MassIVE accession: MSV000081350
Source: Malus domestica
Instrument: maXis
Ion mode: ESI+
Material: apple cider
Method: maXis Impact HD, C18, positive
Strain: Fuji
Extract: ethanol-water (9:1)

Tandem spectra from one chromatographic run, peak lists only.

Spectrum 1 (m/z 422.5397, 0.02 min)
112.992	0.11
116.985	0.10
131.002	0.46
149.012	1.00
167.022	0.50
221.031	0.12
259.005	0.10

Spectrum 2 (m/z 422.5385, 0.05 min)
100.990	0.14
112.992	0.14
131.001	1.00
134.995	0.17
149.011	0.82
167.022	0.83

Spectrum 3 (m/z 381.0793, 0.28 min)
129.031	0.12
138.035	0.10
150.035	0.12
155.028	0.22
156.036	0.30
165.041	0.11
171.041	0.22
191.039	0.22
192.046	0.25
200.044	0.63
201.052	1.00
202.059	0.84
203.052	0.87
381.077	0.19

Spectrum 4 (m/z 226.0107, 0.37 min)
70.066	0.14
96.081	0.05
98.061	0.04
114.056	0.08
114.091	0.03
116.071	0.03
124.075	0.07
142.086	1.00
170.079	0.05
182.027	0.09

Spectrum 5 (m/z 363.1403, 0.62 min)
86.035	0.16
113.070	0.06
127.040	0.05
150.055	0.08
185.042	0.18
200.042	0.06
203.052	0.55
232.108	0.09
260.103	0.32
261.027	0.06
278.113	0.46
279.117	0.10
304.093	1.00
305.093	0.18

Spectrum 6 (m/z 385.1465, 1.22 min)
203.051	1.00
204.054	0.04
205.066	0.40
257.079	0.04
385.146	0.44

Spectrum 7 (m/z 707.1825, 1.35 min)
163.040	0.02
243.063	0.03
251.073	0.02
269.082	0.07
295.059	1.00
296.063	0.23
297.066	0.03
313.070	0.13
314.070	0.05
321.038	0.02
323.049	0.02
341.069	0.02
365.088	0.04

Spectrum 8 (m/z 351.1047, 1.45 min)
131.001	0.06
163.039	0.10
189.050	0.05
193.040	0.06
351.106	1.00

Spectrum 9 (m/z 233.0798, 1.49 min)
98.976	0.05
107.045	0.06
119.034	0.05
134.972	0.09
136.061	1.00
137.062	0.08
144.056	0.21
145.063	0.18
148.061	0.06
149.014	0.12
164.984	0.10
173.060	0.16
177.007	0.05
190.106	0.13

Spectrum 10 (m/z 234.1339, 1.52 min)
116.963	0.05
121.064	0.04
136.061	1.00
137.047	0.06
137.063	0.08
144.057	0.09
145.062	0.11
147.041	0.06
148.061	0.05
164.983	0.11
167.026	0.04
173.059	0.09
190.110	0.12
234.135	0.12

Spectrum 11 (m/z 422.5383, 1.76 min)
131.002	0.46
149.012	1.00
163.036	0.29
167.021	0.40
213.005	0.17
221.032	0.17
251.069	0.18
295.062	0.55

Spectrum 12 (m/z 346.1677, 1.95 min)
119.048	0.10
121.100	0.25
122.030	0.07
123.081	0.09
147.044	1.00
148.047	0.20
151.076	0.21
163.038	0.09
163.113	0.11
165.055	0.21
167.056	0.07
197.103	0.09
207.136	0.13
239.108	0.10

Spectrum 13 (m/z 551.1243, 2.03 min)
135.044	0.06
145.029	0.05
163.039	1.00
164.042	0.10
231.017	0.03
249.028	0.04
273.026	0.06
374.076	0.03
387.059	0.03
393.051	0.04
405.071	0.04
411.061	0.11
429.070	0.13
430.074	0.03

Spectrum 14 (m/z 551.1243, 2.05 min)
135.044	0.05
145.029	0.04
163.038	1.00
164.042	0.10
249.028	0.03
255.017	0.02
273.028	0.06
374.076	0.03
393.049	0.04
405.067	0.03
411.060	0.13
412.064	0.03
429.069	0.15
430.072	0.03

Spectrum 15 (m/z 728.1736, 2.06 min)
163.039	0.69
164.041	0.07
215.052	0.02
355.102	0.09
374.076	0.09
375.126	0.04
377.084	1.00
378.088	0.12
411.061	0.02
429.070	0.03
551.124	0.02
585.115	0.05

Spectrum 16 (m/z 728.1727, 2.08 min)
163.039	0.73
164.042	0.07
215.052	0.02
355.103	0.09
359.072	0.02
374.076	0.10
375.126	0.04
377.084	1.00
378.088	0.12
411.059	0.02
429.071	0.04
551.124	0.03
585.114	0.06

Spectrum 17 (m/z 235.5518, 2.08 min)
89.037	0.17
117.033	0.22
124.990	0.08
135.043	0.38
136.060	0.32
142.999	0.12
145.029	0.20
161.012	0.20
163.038	1.00
164.984	0.12
170.997	0.11
185.009	0.11
189.005	0.10
231.014	0.16

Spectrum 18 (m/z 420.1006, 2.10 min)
117.033	0.04
135.044	0.13
145.028	0.07
163.038	1.00
164.042	0.12
207.015	0.03
231.019	0.05
249.027	0.06
255.017	0.05
267.038	0.03
273.028	0.16
393.046	0.03
405.070	0.03
411.059	0.10

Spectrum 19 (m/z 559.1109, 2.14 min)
135.045	0.06
145.028	0.07
163.038	1.00
164.041	0.12
203.051	0.04
205.068	0.04
373.001	0.03
377.085	0.40
378.087	0.06
378.990	0.08
391.013	0.04
409.021	0.16
410.027	0.05
427.035	0.03

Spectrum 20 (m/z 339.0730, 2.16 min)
117.034	0.08
135.042	0.20
145.027	0.14
161.011	0.05
163.003	0.05
163.039	1.00
164.042	0.11
164.984	0.10
167.023	0.06
197.011	0.06
215.021	0.05
219.016	0.06
237.030	0.12
273.029	0.14

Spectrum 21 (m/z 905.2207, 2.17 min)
163.039	1.00
164.042	0.12
374.076	0.57
375.080	0.04
429.067	0.05
551.125	0.44
551.625	0.24
552.128	0.10
552.631	0.04
567.108	0.04
585.114	0.18
586.121	0.05
747.147	0.20
748.149	0.09

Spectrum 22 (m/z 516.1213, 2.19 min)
135.043	0.06
145.028	0.05
163.039	1.00
164.043	0.09
231.017	0.07
255.021	0.03
273.027	0.09
341.055	0.05
399.060	0.03
411.062	0.15
412.057	0.04
423.082	0.03
429.069	0.14
430.079	0.03

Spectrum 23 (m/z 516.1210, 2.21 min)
85.028	0.07
135.046	0.09
145.028	0.11
163.039	1.00
164.041	0.07
203.034	0.06
231.019	0.07
237.006	0.07
255.017	0.06
273.027	0.07
295.059	0.05
411.061	0.07
429.075	0.15
443.181	0.05

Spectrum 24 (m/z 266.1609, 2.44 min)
98.974	0.08
112.991	0.06
119.033	0.10
131.001	0.25
136.061	1.00
149.012	0.25
167.024	0.18
177.007	0.14
195.015	0.06
234.132	0.05

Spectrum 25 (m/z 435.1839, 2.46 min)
147.043	0.09
177.056	0.07
237.041	0.07
252.095	0.05
295.063	0.14
435.184	1.00

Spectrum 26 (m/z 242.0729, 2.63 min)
89.037	0.19
98.976	0.14
107.050	0.11
116.984	0.10
117.036	0.16
131.000	0.30
135.045	0.49
143.001	0.16
145.028	0.29
149.012	0.40
163.039	1.00
167.021	0.30
186.992	0.14
219.019	0.08

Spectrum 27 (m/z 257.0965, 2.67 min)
98.975	1.00
116.985	0.37
134.997	0.23
140.986	0.46
143.000	0.37
155.000	0.26
158.996	0.68
161.011	0.36
173.012	0.24
177.005	0.58
195.019	0.25
201.006	0.39
219.017	0.32
249.028	0.24

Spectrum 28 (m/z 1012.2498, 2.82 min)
145.061	0.28
194.026	0.22
297.052	0.53
353.011	0.19
491.209	0.88
492.213	0.17
541.225	0.25
626.105	0.23
691.144	0.38
745.151	0.34
746.156	0.17
820.182	0.35
821.187	0.19
1012.248	1.00

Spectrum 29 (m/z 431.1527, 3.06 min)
255.118	0.18
256.120	0.03
297.129	0.04
429.174	0.08
429.211	0.07
429.251	0.04
431.154	1.00

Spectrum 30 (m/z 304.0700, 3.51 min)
98.975	0.20
107.050	0.39
121.029	0.20
137.023	0.52
153.018	0.85
165.017	0.34
173.060	0.24
183.029	0.24
201.054	0.49
229.049	1.00
247.060	0.35
257.044	0.66
274.047	0.29
285.042	0.24

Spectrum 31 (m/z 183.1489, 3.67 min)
72.082	1.00
73.088	0.04
75.010	0.05
84.014	0.09
93.021	0.27
98.977	0.06
99.021	0.04
112.030	0.23
121.034	0.05
128.985	0.04
131.001	0.09
149.012	0.04
150.055	0.04
167.026	0.05

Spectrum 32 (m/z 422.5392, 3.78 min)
100.990	0.22
123.115	0.26
131.001	1.00
149.012	0.81
167.024	0.34
202.106	0.23
420.108	0.27

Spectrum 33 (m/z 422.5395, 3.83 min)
112.991	0.19
131.000	0.51
147.045	0.16
149.012	1.00
167.022	0.59
202.108	0.28
221.033	0.28
263.047	0.17

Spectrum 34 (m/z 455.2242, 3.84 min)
203.047	0.05
272.106	0.04
291.126	0.14
291.157	1.00
292.129	0.03
292.158	0.17
293.169	0.25
453.169	0.04
453.205	0.11

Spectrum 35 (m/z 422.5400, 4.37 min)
98.972	0.15
131.001	1.00
149.012	0.87
167.022	0.60
202.104	0.16
223.047	0.29
415.979	0.15

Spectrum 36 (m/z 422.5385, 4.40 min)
98.974	0.11
112.988	0.17
131.001	0.77
149.012	1.00
167.021	0.41
168.026	0.11
185.032	0.14
189.006	0.11
221.033	0.18
277.068	0.11
377.020	0.12
393.965	0.14
415.969	0.11

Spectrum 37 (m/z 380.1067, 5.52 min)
155.027	0.16
156.037	0.12
161.027	0.09
164.034	0.11
165.043	0.09
170.035	0.10
189.006	0.09
191.038	0.37
192.045	0.16
200.044	1.00
201.052	0.41
202.058	0.12
203.052	0.67
209.051	0.09

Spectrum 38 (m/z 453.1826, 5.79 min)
131.002	0.36
133.066	0.34
191.042	0.67
200.044	1.00
206.006	0.48
219.019	0.41

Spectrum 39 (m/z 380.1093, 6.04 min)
155.030	0.16
156.035	0.11
164.033	0.10
170.033	0.13
182.034	0.08
189.007	0.08
191.039	0.25
192.045	0.09
200.044	1.00
201.052	0.22
202.059	0.10
203.052	0.60
209.049	0.11
219.017	0.09

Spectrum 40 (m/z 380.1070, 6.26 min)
150.036	0.06
155.028	0.17
156.036	0.16
161.028	0.06
164.032	0.07
170.033	0.11
182.033	0.09
191.038	0.35
192.046	0.14
200.044	1.00
201.052	0.33
203.050	0.55
209.048	0.11
219.019	0.06

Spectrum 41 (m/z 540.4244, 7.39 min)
102.089	0.08
123.116	0.17
231.017	0.04
261.029	0.04
283.208	0.04
283.266	0.31
284.267	0.04
300.286	0.05
340.321	1.00
341.324	0.29
342.324	0.06
366.334	0.09
540.428	0.28

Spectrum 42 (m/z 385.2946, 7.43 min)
118.083	0.07
203.052	1.00
204.049	0.07
205.068	0.59
206.072	0.05
385.292	0.40

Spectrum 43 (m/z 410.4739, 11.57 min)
135.004	0.14
179.025	0.04
184.979	0.13
410.471	1.00

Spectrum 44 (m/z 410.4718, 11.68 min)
132.988	0.06
135.002	0.08
184.981	0.13
186.226	0.04
410.471	1.00

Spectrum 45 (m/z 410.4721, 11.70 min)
135.001	0.05
179.026	0.05
184.978	0.08
205.067	0.06
207.023	0.03
410.472	1.00

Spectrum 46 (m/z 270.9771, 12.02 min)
88.078	0.06
104.992	0.09
132.987	0.41
135.003	1.00
136.004	0.06
148.085	0.06
158.963	0.05
203.050	0.10
205.068	0.14
230.139	0.07

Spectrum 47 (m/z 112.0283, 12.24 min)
57.937	0.98
59.932	0.64
72.938	0.82
88.005	1.00
90.947	0.52
92.948	0.44
93.020	0.61
97.009	1.00
98.007	0.63
99.947	0.62
101.948	0.75
102.953	0.42
106.015	0.53
107.013	0.51

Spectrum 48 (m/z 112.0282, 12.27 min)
56.968	0.78
57.941	0.42
59.932	0.67
61.930	0.41
72.939	0.75
82.982	0.80
89.003	0.62
90.949	0.57
93.021	0.83
97.010	1.00
99.947	0.97
101.949	0.48
102.957	0.62
106.015	0.62

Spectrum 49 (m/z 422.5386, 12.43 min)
112.992	0.11
131.001	0.55
149.011	1.00
164.982	0.08
167.022	0.34
203.919	0.07
226.897	0.09
247.905	0.12
252.906	0.07
285.949	0.07
289.927	0.07
306.995	0.07
393.977	0.09
413.978	0.07

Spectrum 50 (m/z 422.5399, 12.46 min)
112.991	0.09
116.986	0.08
119.003	0.09
131.001	0.85
149.012	1.00
167.022	0.48
185.030	0.13
247.903	0.09
265.917	0.09
280.924	0.08
287.946	0.10
373.956	0.08
393.970	0.17
